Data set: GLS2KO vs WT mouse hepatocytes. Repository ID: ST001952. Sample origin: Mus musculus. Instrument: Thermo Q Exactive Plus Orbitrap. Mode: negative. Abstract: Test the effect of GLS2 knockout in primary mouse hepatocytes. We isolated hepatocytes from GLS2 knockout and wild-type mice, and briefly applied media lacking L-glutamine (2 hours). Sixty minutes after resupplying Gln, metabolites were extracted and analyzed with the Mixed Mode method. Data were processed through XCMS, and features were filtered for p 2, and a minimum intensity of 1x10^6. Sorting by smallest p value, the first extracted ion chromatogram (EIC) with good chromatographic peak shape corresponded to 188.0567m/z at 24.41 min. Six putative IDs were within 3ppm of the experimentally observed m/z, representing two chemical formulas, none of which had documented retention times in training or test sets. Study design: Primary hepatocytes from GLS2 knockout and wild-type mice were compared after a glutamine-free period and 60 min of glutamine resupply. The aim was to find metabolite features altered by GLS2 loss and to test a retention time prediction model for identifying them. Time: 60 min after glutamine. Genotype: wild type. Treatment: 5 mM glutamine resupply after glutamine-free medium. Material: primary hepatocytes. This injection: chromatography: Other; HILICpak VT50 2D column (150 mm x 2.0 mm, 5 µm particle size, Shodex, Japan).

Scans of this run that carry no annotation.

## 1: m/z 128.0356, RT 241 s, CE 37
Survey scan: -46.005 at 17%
strong (>30%): 71.2249 128.0358
medium (5-30%): 96.1455 101.3985 105.5332

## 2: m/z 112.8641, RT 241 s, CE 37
strong (>30%): 61.2721 75.7140 84.9910

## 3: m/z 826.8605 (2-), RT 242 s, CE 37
strong (>30%): 70.9020 112.9859
medium (5-30%): 58.8596 90.2122 97.3823 120.8253 232.1712 248.9615 287.2515 316.9496 444.0539 1531.3917

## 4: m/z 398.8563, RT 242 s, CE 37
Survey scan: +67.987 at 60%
strong (>30%): 126.9054 194.8932
medium (5-30%): 65.9005 88.8680 127.1288 228.2243 375.7732

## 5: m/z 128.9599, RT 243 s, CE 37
strong (>30%): 67.2485 86.3133 96.4503

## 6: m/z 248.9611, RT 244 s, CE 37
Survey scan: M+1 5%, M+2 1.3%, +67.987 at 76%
strong (>30%): 112.9860

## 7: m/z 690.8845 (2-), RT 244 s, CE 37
strong (>30%): 112.9857 248.9608
medium (5-30%): 50.4866 52.0047 90.1074 93.7998 99.5887 103.4807 108.2753 115.2878 116.1211 119.7309 133.1571 172.8719 175.7334 180.9742 204.2321 247.9534 316.9492 347.9315 1111.4811

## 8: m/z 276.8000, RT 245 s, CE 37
strong (>30%): 126.9055 276.8004
weak (<5%): 104.1416 137.0891

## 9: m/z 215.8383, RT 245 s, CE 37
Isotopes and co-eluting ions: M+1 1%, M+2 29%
strong (>30%): 126.9053 215.8384
weak (<5%): 55.9505 60.5833 72.6936 78.7679 95.8331 99.7845 149.4495 211.4308

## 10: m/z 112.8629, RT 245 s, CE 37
strong (>30%): 68.9959 69.9062 70.5493 71.7230 71.7265 84.9912

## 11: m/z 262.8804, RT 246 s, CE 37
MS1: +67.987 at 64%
strong (>30%): 126.9056
medium (5-30%): 139.0279 172.8442 181.8963 194.8929 196.8400

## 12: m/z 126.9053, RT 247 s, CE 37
strong (>30%): 126.9053
